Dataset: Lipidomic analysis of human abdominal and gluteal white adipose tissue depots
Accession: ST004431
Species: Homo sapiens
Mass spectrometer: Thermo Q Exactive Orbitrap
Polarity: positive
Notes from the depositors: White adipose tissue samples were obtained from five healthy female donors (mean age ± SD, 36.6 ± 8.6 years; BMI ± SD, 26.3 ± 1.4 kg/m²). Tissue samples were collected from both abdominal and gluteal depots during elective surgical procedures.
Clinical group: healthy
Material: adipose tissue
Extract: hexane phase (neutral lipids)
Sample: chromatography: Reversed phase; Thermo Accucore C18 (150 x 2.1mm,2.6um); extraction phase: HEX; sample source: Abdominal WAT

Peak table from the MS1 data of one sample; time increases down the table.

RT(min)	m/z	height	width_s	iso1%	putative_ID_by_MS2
23.57	876.840	2.2e6	16	63
23.61	932.866	6.4e8	18	65	TG 56:2, C59H110O6 [M+NH4]+
23.61	937.819	4.5e7	18	66
23.61	953.794	4.4e6	18	65
23.61	633.583	1.7e6	21	50	C41H77O4+
23.61	962.896	1.7e6	37	-
23.66	869.829	2.3e6	16	-
23.66	932.943	1.8e6	21	87
23.70	888.840	1.1e7	16	63
23.70	972.895	9.4e6	13	68	TG 59:3, C62H114O6 [M+NH4]+
23.70	914.856	2.1e6	16	62	C59H112NO5+
23.70	893.796	1.5e6	13	45
23.74	849.775	2.3e6	324	-
23.74	916.870	1.9e6	40	-
23.88	906.850	1.0e9	16	63	TG 54:1, C57H108O6 [M+NH4]+
23.88	911.804	5.2e7	21	65
23.88	605.551	6.6e6	16	41	C39H73O4+
23.88	979.791	4.8e6	19	64
23.88	607.567	2.2e6	32	44	C39H75O4+
23.92	927.778	4.6e6	24	65	C57H108KO6+
23.96	862.824	1.0e7	13	58
24.05	890.855	3.1e7	13	63	C57H112NO5+
24.05	895.810	4.3e6	13	69
24.10	946.880	2.6e7	19	67	TG 57:2, C60H112O6 [M+NH4]+
24.10	951.835	2.6e6	16	65
24.14	880.835	3.3e8	13	61	TG 52:0, C55H106O6 [M+NH4]+
24.14	986.912	3.8e7	16	68	TG 60:3, C63H116O6 [M+NH4]+
24.14	579.536	3.0e6	16	46	C37H71O4+
24.19	885.789	3.2e7	16	62	C55H106O6 [M+Na]+
24.19	918.847	4.8e6	21	69	TG 55:2, C58H108O6 [M+NH4]+
24.19	1012.927	3.7e6	19	65	TG 62:4, C65H118O6 [M+NH4]+
24.19	901.762	3.1e6	16	62
24.19	953.778	1.7e6	19	68
24.23	836.808	2.2e6	16	63
24.27	894.849	2.4e7	16	62	TG 53:0, C56H108O6 [M+NH4]+
24.27	900.805	3.4e6	48	43
24.27	899.804	3.3e6	16	-	C56H108NaO6+
24.27	565.556	2.2e6	13	41
24.27	591.572	2.0e6	26	-
24.32	864.840	4.4e7	13	60
24.32	869.795	9.7e6	16	62
24.36	920.865	5.1e7	16	67	TG 55:1, C58H110O6 [M+NH4]+
24.36	925.820	8.9e6	16	66
24.41	892.832	7.1e6	16	62	TG 53:1, C56H106O6 [M+NH4]+
24.54	960.896	1.4e8	21	68	TG 58:2, C61H114O6 [M+NH4]+
24.54	965.851	2.5e7	21	68	C61H114O6 [M+Na]+
24.54	981.824	3.1e6	21	67
24.58	838.823	1.4e7	13	58	C53H108NO5+
24.58	843.778	4.7e6	13	58
24.63	986.911	4.0e7	16	71	TG 60:3, C63H116O6 [M+NH4]+
24.63	991.866	7.8e6	16	69	C63H116NaO6+
24.63	1000.926	3.3e6	19	71	TG 61:3, C64H118O6 [M+NH4]+
24.63	944.902	1.8e6	27	68
24.80	934.882	2.0e8	16	65
24.80	939.836	3.3e7	19	66
24.80	955.809	3.9e6	19	70
24.80	848.772	3.4e6	354	-	TG 50:2, C53H98O6 [M+NH4]+
24.89	890.855	2.3e6	13	64	C57H112NO5+
24.98	974.912	1.3e7	21	69	TG 59:2, C62H116O6 [M+NH4]+
24.98	979.867	3.5e6	19	69
24.98	918.887	3.4e6	27	62
25.16	908.866	7.7e7	16	63	TG 54:0, C57H110O6 [M+NH4]+
25.16	913.820	2.0e7	16	62	C57H110NaO6+
25.16	929.795	2.3e6	16	68	C57H110KO6+
25.20	948.896	1.2e7	19	69	TG 57:1, C60H114O6 [M+NH4]+
25.20	922.880	3.2e6	40	61	TG 55:0, C58H112O6 [M+NH4]+
25.25	892.871	5.7e6	16	63
25.25	953.851	3.3e6	19	68
25.29	897.826	2.8e6	16	61
25.38	988.927	7.3e7	13	70	TG 60:2, C63H118O6 [M+NH4]+
25.38	993.881	1.9e7	13	70
25.38	1009.855	2.5e6	16	66
25.43	1014.942	8.0e6	16	73	TG 62:3, C65H120O6 [M+NH4]+
25.43	1019.897	2.2e6	16	67
25.56	866.855	2.4e6	16	59
25.65	962.912	5.6e7	16	67	TG 58:1, C61H116O6 [M+NH4]+
25.65	967.867	1.6e7	16	68	C61H116NaO6+
25.65	983.841	1.9e6	16	71
25.65	946.918	1.6e6	25	67
25.79	1002.944	4.6e6	16	70	TG 61:2, C64H120O6 [M+NH4]+
26.02	936.897	7.1e6	25	65
26.02	976.929	4.7e6	17	68	TG 59:1, C62H118O6 [M+NH4]+
26.02	941.853	2.4e6	25	67
26.02	981.884	1.6e6	17	70
26.07	920.902	1.6e6	16	64
26.16	1016.960	1.1e7	14	71	TG 62:2, C65H122O6 [M+NH4]+
26.16	1021.915	3.9e6	14	70
26.43	990.944	1.5e7	16	73	TG 60:1, C63H120O6 [M+NH4]+
26.43	995.899	5.5e6	16	67	C63H120NaO6+
26.70	964.928	1.9e6	22	66	TG 58:0, C61H118O6 [M+NH4]+
26.84	1044.991	2.0e6	14	79	C67H130NO6+
27.07	1018.976	3.8e6	13	71	TG 62:1, C65H124O6 [M+NH4]+
27.20	881.758	2.0e6	373	61
27.34	279.160	1.7e6	503	-	C16H23O4+
27.38	392.288	2.3e6	506	-
27.56	327.009	1.6e6	506	-
27.65	391.285	8.8e6	514	-
27.87	327.078	1.6e6	511	-
28.01	313.144	1.5e6	508	-	C19H20O4 [M+H]+
29.20	329.006	1.5e6	506	-
31.82	413.267	8.1e6	442	27
32.53	335.126	1.6e6	434	-
32.57	301.142	2.0e6	447	21
32.57	420.886	1.8e6	282	-
32.57	304.300	1.7e6	590	25	C21H38N [M]+
32.61	430.915	2.1e7	13	7
32.61	362.927	1.5e7	13	6
32.61	498.902	1.4e7	13	9
32.61	566.890	1.1e7	13	9
32.61	634.877	9.4e6	13	10
32.61	702.864	8.0e6	13	11
32.61	770.852	6.5e6	13	13
32.61	838.839	5.1e6	11	16
32.61	906.826	3.7e6	11	14
32.61	294.939	2.9e6	13	-
32.61	974.814	2.9e6	11	18
32.61	1042.802	2.2e6	11	-
32.70	300.896	1.6e6	13	-
